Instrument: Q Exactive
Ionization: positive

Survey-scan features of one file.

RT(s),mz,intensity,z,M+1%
554,84.044,1.6e7,1,4
554,130.055,2.5e6,-,-
554,147.083,2.2e6,-,-
554,130.046,2.1e6,-,-
554,147.072,1.8e6,-,-
554,147.123,1.2e6,-,-
554,130.012,8.6e5,-,-
554,332.561,6.4e5,-,-
556,87.055,4.5e6,-,-
556,116.034,1.8e6,-,-
556,147.067,5.1e5,-,-
556,848.133,4.9e5,-,-
559,493.111,1.3e6,1,18
560,104.071,1.8e6,-,-
561,133.061,6.5e7,1,5
561,233.077,7.8e6,1,9
561,87.055,4.5e6,1,4
561,116.034,2.3e6,1,6
561,368.082,8.6e5,1,20
561,74.023,7.6e5,-,-
563,134.058,5.5e5,-,-
564,423.110,6.0e6,1,14
564,251.069,9.1e5,-,-
564,743.090,7.9e5,1,28
564,420.106,7.8e5,1,19
564,435.020,5.6e5,1,17
566,177.039,1.8e7,1,7
566,361.057,1.2e7,1,13
566,383.038,8.7e6,1,14
566,378.083,5.5e6,1,14
566,141.018,3.5e6,1,7
566,199.021,3.4e6,1,8
566,87.055,3.3e6,1,5
566,360.060,3.0e6,-,-
566,194.066,2.4e6,1,9
566,104.071,2.1e6,1,5
566,129.018,2.0e6,1,6
566,191.066,1.9e6,1,7
566,192.050,1.3e6,1,12
566,95.013,1.2e6,-,-
566,377.087,1.2e6,-,-
566,237.006,9.4e5,-,-
566,255.016,9.0e5,-,-
566,276.998,9.0e5,-,-
566,551.073,8.7e5,-,-
566,174.040,8.5e5,-,-
566,293.097,7.6e5,1,17
566,380.099,6.4e5,-,-
566,213.048,5.5e5,-,-
566,373.037,5.3e5,-,-
566,430.064,5.0e5,-,-
566,210.061,5.0e5,-,-
567,76.039,2.7e6,-,-
567,382.042,2.1e6,-,-
567,263.087,6.7e5,-,-
567,232.043,4.8e5,-,-
569,416.067,6.9e5,-,-
569,166.071,6.4e5,-,-
570,84.044,4.3e6,-,-
570,131.118,2.3e6,-,-
570,224.076,1.6e6,-,-
570,375.040,9.5e5,-,-
570,399.012,8.4e5,1,22
570,79.043,6.7e5,-,-
570,190.071,5.3e5,-,-
572,308.091,8.2e7,1,11
572,106.050,1.9e7,1,3
572,162.076,2.9e6,1,6
572,88.039,1.2e6,-,-
572,180.087,1.0e6,-,-
572,179.048,9.6e5,-,-
572,466.099,7.9e5,1,17
572,83.060,5.8e5,-,-
572,76.021,5.4e5,-,-
572,436.089,4.9e5,1,28
573,110.057,4.9e6,-,-
573,216.063,1.9e6,-,-
573,311.095,1.0e6,-,-
573,233.059,5.3e5,-,-
573,250.092,4.8e5,-,-
575,399.144,8.1e6,1,15
575,508.110,1.8e6,1,22
575,148.011,4.8e5,-,-
576,330.072,2.6e6,1,13
576,252.107,7.5e5,-,-
577,148.060,2.4e8,1,0
577,84.044,1.3e7,1,5
577,102.055,1.1e7,1,4
577,130.045,1.0e6,-,-
577,130.011,5.1e5,-,-
579,149.064,1.4e7,1,2
579,154.074,4.7e6,-,-
579,131.034,1.2e6,-,-
579,491.157,1.2e6,-,-
579,130.046,7.5e5,-,-
579,513.140,7.0e5,1,30
579,368.090,5.1e5,-,-
580,125.000,1.7e6,-,-
580,136.064,1.1e6,-,-
580,148.053,8.3e5,-,-
580,148.107,8.2e5,-,-
580,86.096,5.6e5,-,-
583,98.984,8.5e5,-,-
585,184.073,4.8e8,1,5
585,367.139,4.6e7,1,10
585,206.055,3.8e6,1,7
585,389.121,1.7e6,1,11
585,185.071,1.6e6,-,-
585,550.206,8.0e5,-,-
585,86.096,6.0e5,-,-
586,427.106,8.6e5,1,19
586,222.029,6.9e5,-,-
588,104.107,9.1e5,-,-
589,184.008,1.1e6,-,-
589,184.141,9.0e5,-,-
589,395.161,6.9e5,1,20
589,161.129,6.8e5,-,-
589,242.126,4.9e5,-,-
595,134.045,4.5e6,1,5
595,263.087,1.4e6,1,12
597,262.050,5.8e6,-,-
597,139.055,9.8e5,-,-
597,88.039,5.3e5,-,-
603,118.086,2.0e6,-,-
603,173.021,7.0e5,-,-
607,166.071,2.1e7,1,5
607,428.036,3.2e6,1,10
608,250.092,1.9e6,1,11
613,245.113,8.6e5,1,11
613,104.107,8.4e5,-,-
616,608.089,4.0e6,1,20
616,118.086,1.8e6,-,-
616,630.070,7.8e5,1,22
616,625.114,5.0e5,1,22
617,204.087,1.6e6,1,8
617,191.066,1.0e6,1,8
619,138.055,4.9e5,1,7
620,230.066,6.6e5,1,11
620,265.103,6.1e5,-,-
622,293.097,1.2e7,1,11
625,249.045,4.1e6,-,-
625,275.087,7.3e5,1,11
626,231.097,8.9e5,1,9
628,118.086,2.0e6,-,-
634,84.044,5.9e5,-,-
640,263.123,8.5e6,1,11
644,203.053,8.7e5,1,8
644,223.075,7.7e5,-,-
661,136.062,1.9e6,-,-
661,618.072,4.8e5,-,-
664,508.003,1.6e7,1,12
664,529.971,2.8e6,1,25
664,570.999,2.4e6,1,26
666,102.055,5.1e5,-,-
667,212.095,7.8e6,1,8
667,737.993,2.2e6,1,31
669,136.062,3.7e6,1,5
669,210.061,7.1e5,1,5
669,348.070,4.9e5,1,10
673,405.009,1.3e6,1,11
673,584.089,1.1e6,1,17
673,291.129,7.3e5,1,11
673,422.036,7.1e5,1,11
675,226.056,6.2e6,1,7
675,334.076,6.7e5,1,11
677,231.011,3.1e6,1,6
677,442.063,1.1e6,1,13
683,177.051,4.7e6,1,6
683,134.045,3.4e6,1,5
683,159.040,6.5e5,1,6
685,199.033,2.1e6,1,5
686,427.095,7.4e5,1,14
689,130.050,1.6e6,-,-
689,709.933,1.3e6,-,-
689,710.077,1.1e6,-,-
689,709.790,7.7e5,1,9
689,710.220,7.2e5,-,-
689,710.363,6.1e5,-,-
689,242.642,5.2e5,2,24
689,828.089,4.8e5,-,-
691,305.098,5.8e6,1,12
691,102.055,5.3e5,-,-
692,327.080,2.9e6,1,12
692,277.103,2.3e6,1,12
692,343.053,5.3e5,1,12
694,180.087,5.5e5,-,-
698,246.985,5.6e5,-,-
698,447.019,5.1e5,-,-
705,293.102,1.0e6,1,9
705,290.098,7.2e5,1,10
706,340.081,2.7e6,1,10
717,619.166,1.8e6,1,22
717,635.141,1.0e6,1,23
718,613.158,1.0e7,1,26
720,188.176,8.7e5,1,9
720,262.050,5.7e5,-,-
731,547.972,8.4e5,1,24
731,506.945,5.6e5,1,29
732,502.003,1.9e6,1,11
732,484.976,1.8e6,1,10
